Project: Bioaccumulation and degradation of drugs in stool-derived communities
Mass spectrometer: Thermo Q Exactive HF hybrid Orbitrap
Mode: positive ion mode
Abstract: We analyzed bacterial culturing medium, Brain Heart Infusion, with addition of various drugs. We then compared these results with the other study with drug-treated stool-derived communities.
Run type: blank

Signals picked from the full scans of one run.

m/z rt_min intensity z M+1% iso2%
218.9842 3.25 6.9e4 - - -
366.8649 3.25 6.0e4 - - -
98.0968 3.25 4.2e4 - - -
177.1121 3.25 3.5e4 - - -
182.1632 3.25 3.0e4 - - -
255.9443 3.26 7.1e4 - - -
184.0030 3.26 5.6e4 - - -
199.1695 3.26 5.3e4 - - -
171.1380 3.26 4.8e4 - - -
109.0763 3.27 2.1e5 - - -
339.9039 3.27 7.7e4 - - -
182.9900 3.27 5.2e4 - - -
192.1018 3.27 4.8e4 - - -
185.0964 3.27 4.1e4 - - -
214.1088 3.28 1.5e5 - - -
289.9270 3.28 1.0e5 - - -
152.9472 3.28 1.0e5 - - -
417.8463 3.28 4.5e4 - - -
186.1124 3.28 4.3e4 - - -
158.0963 3.28 4.0e4 - - -
187.1328 3.28 3.9e4 - - -
102.9706 3.28 3.7e4 - - -
363.1721 3.28 3.4e4 - - -
84.9601 3.28 3.7e5 - - -
193.9737 3.28 9.5e4 - - -
141.0659 3.28 6.8e4 - - -
259.1476 3.28 5.5e4 - - -
173.1286 3.28 4.8e4 - - -
208.0395 3.28 4.2e4 - - -
191.1277 3.28 4.1e4 - - -
143.9969 3.29 3.3e5 - - -
185.0234 3.29 1.5e5 - - -
214.1166 3.29 1.0e5 - - -
204.2266 3.29 5.4e4 - - -
176.9719 3.29 4.5e4 - - -
130.9666 3.29 4.4e4 - - -
112.0395 3.29 3.1e4 - - -
236.0722 3.30 1.2e5 - - -
97.9917 3.30 3.9e4 - - -
175.0866 3.30 2.8e4 - - -
214.1004 3.30 4.0e5 - - -
288.9201 3.30 7.7e4 - - -
339.0687 3.30 6.5e4 - - -
111.9687 3.30 5.9e4 - - -
155.1067 3.30 5.5e4 - - -
211.9406 3.30 4.8e4 - - -
110.0716 3.30 3.6e4 - - -
214.1474 3.31 2.6e5 - - -
135.1017 3.31 1.9e5 - - -
232.1136 3.31 5.1e4 - - -
152.0707 3.31 5.0e4 - - -
163.1712 3.31 3.4e4 - - -
426.2228 3.32 2.9e5 - - -
172.0968 3.32 6.5e4 - - -
112.0508 3.32 6.3e4 - - -
126.9898 3.32 6.2e4 - - -
160.0969 3.32 5.8e4 - - -
151.0617 3.32 5.4e4 - - -
198.2362 3.32 4.1e4 - - -
238.1647 3.32 3.9e4 - - -
95.0495 3.32 7.3e5 - - -
132.0925 3.32 5.7e4 - - -
388.3425 3.32 5.1e4 - - -
79.0344 3.32 4.7e4 - - -
185.1285 3.32 4.2e4 - - -
159.1129 3.32 4.1e4 - - -
181.1223 3.32 3.8e4 - - -
134.1088 3.32 3.7e4 - - -
74.0605 3.33 6.4e5 - - -
80.0250 3.33 1.8e5 - - -
214.1121 3.33 1.0e5 - - -
149.9529 3.33 9.2e4 - - -
186.9563 3.33 7.3e4 - - -
211.0616 3.33 6.7e4 - - -
113.1076 3.33 6.2e4 - - -
212.1647 3.33 5.5e4 - - -
174.0551 3.33 5.1e4 - - -
177.9577 3.33 4.6e4 - - -
99.5314 3.33 3.9e4 - - -
165.0911 3.33 3.1e4 - - -
102.0553 3.34 8.7e5 - - -
242.9827 3.34 2.1e5 - - -
272.0080 3.34 5.3e4 - - -
135.0805 3.34 4.9e4 - - -
105.0450 3.34 4.8e4 - - -
199.1696 3.34 4.7e4 - - -
210.1703 3.34 3.5e4 - - -
276.9867 3.34 3.1e4 - - -
61.0402 3.35 8.3e5 - - -
214.0346 3.35 2.2e5 - - -
159.0304 3.35 1.5e5 - - -
132.0974 3.35 1.0e5 - - -
132.0753 3.35 8.7e4 - - -
199.1441 3.35 4.9e4 - - -
214.1011 3.35 4.3e5 - - -
214.1053 3.35 2.3e5 - - -
214.0703 3.35 2.1e5 - - -
91.0546 3.35 1.5e5 - - -
380.2352 3.35 8.4e4 - - -
253.1796 3.35 7.3e4 - - -
141.0911 3.35 6.1e4 - - -
186.1853 3.35 5.8e4 - - -
171.1380 3.35 5.3e4 - - -
228.1053 3.35 4.5e4 - - -
85.0845 3.35 4.3e4 - - -
233.1214 3.35 3.2e4 - - -
192.9764 3.36 7.9e4 - - -
177.0547 3.36 6.4e4 - - -
104.1072 3.36 5.3e4 - - -
145.0496 3.36 4.7e4 - - -
168.9195 3.36 4.1e4 - - -
127.0585 3.36 4.0e4 - - -
204.1234 3.36 3.9e4 - - -
98.5124 3.37 7.2e4 - - -
110.0203 3.37 5.8e4 - - -
69.0452 3.37 5.0e4 - - -
127.0392 3.37 4.8e4 - - -
142.9590 3.37 4.5e4 - - -
152.0818 3.37 4.2e4 - - -
133.0761 3.37 4.6e4 - - -
185.1285 3.37 4.4e4 - - -
200.9724 3.37 4.2e4 - - -
184.1332 3.37 4.0e4 - - -
112.0396 3.37 3.6e4 - - -
144.0656 3.38 5.5e5 1 8 -
114.0552 3.38 2.2e5 - - -
190.9794 3.38 1.3e5 - - -
391.2055 3.38 7.9e4 - - -
114.1280 3.38 4.7e4 - - -
140.1071 3.38 4.4e4 - - -
141.1387 3.38 4.1e4 - - -
128.1435 3.38 4.0e4 - - -
302.9157 3.38 3.7e4 - - -
163.0867 3.38 3.4e4 - - -
77.0395 3.39 2.9e5 - - -
214.0314 3.39 2.8e5 - - -
216.0947 3.39 2.6e5 - - -
105.0702 3.39 2.2e5 - - -
198.1767 3.39 2.2e5 - - -
215.0163 3.39 1.4e5 - - -
196.1189 3.39 8.1e4 - - -
96.0528 3.39 6.7e4 - - -
196.1521 3.39 6.5e4 - - -
107.0607 3.39 6.2e4 - - -
154.0863 3.39 6.2e4 - - -
123.0806 3.39 6.0e4 - - -
196.1845 3.39 6.0e4 - - -
219.1572 3.39 5.8e4 - - -
79.0087 3.39 5.4e4 - - -
74.0242 3.39 5.1e4 - - -
119.0849 3.39 4.8e4 - - -
126.0915 3.39 4.6e4 - - -
90.0398 3.39 4.0e4 - - -
266.9384 3.39 3.5e4 - - -
206.0668 3.39 3.4e4 - - -
214.0739 3.39 1.8e5 - - -
146.1177 3.39 5.4e4 - - -
129.9807 3.39 3.8e4 - - -
131.0533 3.39 3.8e4 - - -
236.1129 3.39 3.7e4 - - -
167.1066 3.39 3.5e4 - - -
96.0560 3.39 3.3e4 - - -
75.0558 3.39 3.3e4 - - -
158.9613 3.40 1.8e5 - - -
214.1088 3.40 1.5e5 - - -
160.0230 3.40 1.0e5 - - -
214.0673 3.40 9.3e4 - - -
149.0711 3.40 5.5e4 - - -
104.0531 3.40 4.7e4 - - -
174.0550 3.40 4.4e4 - - -
145.9545 3.40 4.0e4 - - -
188.1072 3.40 3.3e4 - - -
61.0402 3.41 7.9e5 - - -
132.0961 3.41 1.3e5 - - -
130.9665 3.41 3.5e4 - - -
153.0910 3.41 4.4e4 - - -
214.0799 3.42 5.3e5 - - -
198.1767 3.42 1.8e5 - - -
215.1180 3.42 7.6e4 - - -
174.9535 3.42 4.5e4 - - -
211.1077 3.42 4.4e4 - - -
406.3293 3.42 3.7e4 - - -
181.0972 3.43 7.0e4 - - -
140.0707 3.43 5.7e4 - - -
143.1067 3.43 5.0e4 - - -
109.1015 3.43 4.8e4 - - -
221.1534 3.43 4.7e4 - - -
309.2272 3.43 3.8e4 - - -
159.1128 3.43 3.3e4 - - -
165.1372 3.44 5.9e4 - - -
363.1720 3.44 4.6e4 - - -
209.1537 3.44 4.5e4 - - -
122.0603 3.44 4.4e4 - - -
232.1135 3.44 4.2e4 - - -
89.1158 3.44 4.2e4 - - -
169.1223 3.44 4.0e4 - - -
310.2223 3.44 3.6e4 - - -
314.9410 3.44 1.7e5 - - -
304.2483 3.44 7.2e4 - - -
111.0806 3.44 3.6e4 - - -
159.0844 3.44 3.5e4 - - -
214.1015 3.45 4.4e5 - - -
190.1227 3.45 6.6e4 - - -
118.1100 3.45 4.9e4 - - -
328.0114 3.45 4.5e4 - - -
330.1700 3.45 4.3e4 - - -
80.1314 3.45 4.0e4 - - -
198.2364 3.45 3.9e4 - - -
145.0497 3.45 3.6e4 - - -
132.1297 3.46 9.4e4 - - -
197.1672 3.46 5.7e4 - - -
152.0707 3.46 5.2e4 - - -
131.9299 3.46 4.9e4 - - -
183.1015 3.46 4.7e4 - - -
212.1031 3.46 3.9e4 - - -
150.1277 3.46 3.2e4 - - -
107.0706 3.46 8.5e5 - - -
214.0334 3.46 2.0e5 - - -
132.0961 3.46 1.2e5 - - -
132.1309 3.46 7.8e4 - - -
268.1042 3.46 6.6e4 - - -
115.1232 3.46 4.9e4 - - -
344.9303 3.46 4.5e4 - - -
142.9591 3.46 4.4e4 - - -
293.1960 3.46 4.2e4 - - -
336.9230 3.47 4.9e4 - - -
160.0969 3.47 4.5e4 - - -
82.0656 3.47 4.0e4 - - -
330.9159 3.48 5.0e4 - - -
188.9787 3.48 4.7e4 - - -
404.8166 3.48 4.4e4 - - -
213.1235 3.48 4.4e4 - - -
127.0392 3.48 4.4e4 - - -
110.0715 3.48 4.1e4 - - -
223.0968 3.48 6.1e4 - - -
142.0500 3.48 5.8e4 - - -
198.1334 3.48 4.9e4 - - -
130.0652 3.48 3.2e4 - - -
198.1768 3.49 1.8e5 - - -
176.9719 3.49 3.6e4 - - -
158.1087 3.49 2.7e4 - - -
163.1408 3.50 6.3e4 - - -
211.9406 3.50 5.0e4 - - -
204.1234 3.50 4.3e4 - - -
85.0846 3.50 4.0e4 - - -
179.1431 3.50 4.0e4 - - -
228.1051 3.50 3.9e4 - - -
169.0859 3.50 3.6e4 - - -
184.1333 3.50 3.5e4 - - -
154.1226 3.50 3.3e4 - - -
104.0709 3.50 8.6e5 - - -
303.8838 3.50 1.4e5 - - -
339.9040 3.50 4.0e4 - - -
199.9880 3.51 8.2e4 - - -
169.1224 3.51 4.8e4 - - -
330.0088 3.51 4.1e4 - - -
124.0970 3.51 4.0e4 - - -
236.1128 3.52 6.3e4 - - -
155.1067 3.52 6.0e4 - - -
253.1799 3.52 5.9e4 - - -
213.0772 3.52 5.4e4 - - -
190.1228 3.52 4.3e4 - - -
69.0452 3.52 4.2e4 - - -
163.1709 3.52 4.0e4 - - -
185.1286 3.52 3.8e4 - - -
215.1390 3.52 3.7e4 - - -
212.1648 3.52 3.1e4 - - -
111.0807 3.52 3.1e4 - - -
214.0802 3.53 3.7e5 - - -
77.0395 3.53 2.5e5 - - -
220.8911 3.53 4.6e4 - - -
135.0553 3.53 4.5e4 - - -
198.2360 3.53 3.6e4 - - -
159.1210 3.53 3.2e4 - - -
214.1458 3.53 2.3e5 - - -
178.0356 3.53 6.1e4 - - -
196.1847 3.53 5.8e4 - - -
171.1129 3.53 5.1e4 - - -
119.0859 3.53 4.7e4 - - -
80.1314 3.53 4.4e4 - - -
294.2065 3.53 4.3e4 - - -
183.1016 3.53 4.3e4 - - -
181.1223 3.53 4.2e4 - - -
188.1071 3.53 4.2e4 - - -
108.0811 3.53 3.5e4 - - -
145.9546 3.53 3.0e4 - - -
214.0706 3.54 1.4e5 - - -
366.9126 3.54 7.3e4 - - -
197.1673 3.54 6.2e4 - - -
314.8497 3.54 5.6e4 - - -
213.1235 3.54 5.0e4 - - -
107.0494 3.54 4.9e4 - - -
113.0600 3.54 3.7e4 - - -
171.1015 3.54 3.7e4 - - -
152.9473 3.54 3.5e4 - - -
147.0553 3.54 3.5e4 - - -
392.8838 3.55 3.9e4 - - -
210.1851 3.55 3.4e4 - - -
536.1655 3.55 6.0e4 - - -
75.0558 3.55 4.0e4 - - -
152.0707 3.56 4.3e4 - - -
159.1129 3.56 3.8e4 - - -
177.1123 3.56 3.5e4 - - -
86.0605 3.57 8.5e5 - - -
172.0968 3.57 5.9e4 - - -
139.0502 3.57 5.3e4 - - -
105.0701 3.57 1.8e5 - - -
126.0915 3.57 5.1e4 - - -
107.0607 3.57 5.1e4 - - -
169.0608 3.57 3.9e4 - - -
380.8867 3.57 3.5e4 - - -
124.0759 3.57 3.4e4 - - -
199.1442 3.57 3.2e4 - - -
177.0547 3.58 6.9e4 - - -
199.1694 3.58 5.7e4 - - -
152.1282 3.58 5.6e4 - - -
122.0814 3.58 5.2e4 - - -
356.2798 3.58 4.2e4 - - -
134.0449 3.58 3.9e4 - - -
304.9141 3.58 3.4e4 - - -
228.1053 3.58 3.2e4 - - -
208.1908 3.58 2.7e4 - - -
132.0747 3.59 9.7e4 - - -
197.1672 3.59 4.7e4 - - -
219.1572 3.59 4.3e4 - - -
242.2845 3.59 3.7e4 - - -
77.0395 3.59 2.0e5 - - -
142.0500 3.59 6.2e4 - - -
179.1279 3.59 4.0e4 - - -
135.0555 3.59 3.1e4 - - -
559.5169 3.60 7.4e4 - - -
113.1076 3.60 5.4e4 - - -
164.9301 3.60 5.1e4 - - -
85.0845 3.60 3.9e4 - - -
132.1076 3.61 1.4e5 - - -
492.8165 3.61 5.9e4 - - -
127.0585 3.61 3.7e4 - - -
73.0653 3.61 4.6e4 - - -
183.9842 3.61 4.0e4 - - -
169.0607 3.61 3.3e4 - - -
537.5357 3.62 5.1e5 1 36 -
178.0356 3.62 5.1e4 - - -
271.2267 3.62 4.5e4 - - -
682.4874 3.62 4.4e4 - - -
104.0531 3.62 4.0e4 - - -
69.0452 3.62 3.3e4 - - -
212.1030 3.62 3.3e4 - - -
261.1233 3.62 3.1e4 - - -
197.1674 3.63 7.5e4 - - -
161.9696 3.63 3.9e4 - - -
253.1798 3.63 3.7e4 - - -
139.1118 3.63 2.9e4 - - -
132.1051 3.64 3.2e5 - - -
196.2214 3.64 8.1e4 - - -
175.0866 3.64 4.1e4 - - -
212.1647 3.64 3.4e4 - - -
236.9568 3.64 4.7e4 - - -
312.9433 3.64 4.5e4 - - -
301.1410 3.64 4.5e4 - - -
708.5118 3.64 4.4e4 - - -
116.0902 3.65 2.6e4 - - -
115.1232 3.66 4.2e4 - - -
453.7857 3.66 4.1e4 - - -
196.9417 3.66 3.6e4 - - -
182.9621 3.66 3.0e4 - - -
680.4805 3.66 3.1e5 1 48 -
663.4538 3.66 1.6e5 - - -
132.0740 3.66 7.6e4 - - -
134.1088 3.66 4.2e4 - - -
114.1279 3.66 4.1e4 - - -
142.0500 3.66 3.9e4 - - -
232.0269 3.67 5.1e4 - - -
273.0531 3.67 4.3e4 - - -
249.2060 3.67 3.2e4 - - -
214.1445 3.68 1.4e5 - - -
154.0864 3.68 3.7e4 - - -
329.8783 3.68 2.9e4 - - -
88.1125 3.68 7.5e5 - - -
77.0395 3.68 1.6e5 - - -
197.1672 3.68 5.2e4 - - -
245.1862 3.68 3.8e4 - - -
104.0709 3.69 7.3e5 - - -
214.0802 3.69 2.5e5 - - -
132.0962 3.69 1.2e5 - - -
179.1431 3.69 4.7e4 - - -
336.9232 3.69 4.5e4 - - -
130.9666 3.69 4.4e4 - - -
135.0555 3.69 3.0e4 - - -
685.4349 3.70 6.2e4 - - -
198.1339 3.70 5.6e4 - - -
567.5733 3.70 5.2e4 - - -
356.2798 3.70 4.6e4 - - -
284.9107 3.70 3.1e4 - - -
174.9572 3.71 3.8e4 - - -
191.1279 3.71 3.7e4 - - -
212.1488 3.71 3.6e4 - - -
208.1907 3.71 3.2e4 - - -
304.9162 3.71 3.0e4 - - -
77.0395 3.71 1.5e5 - - -
196.1183 3.71 8.5e4 - - -
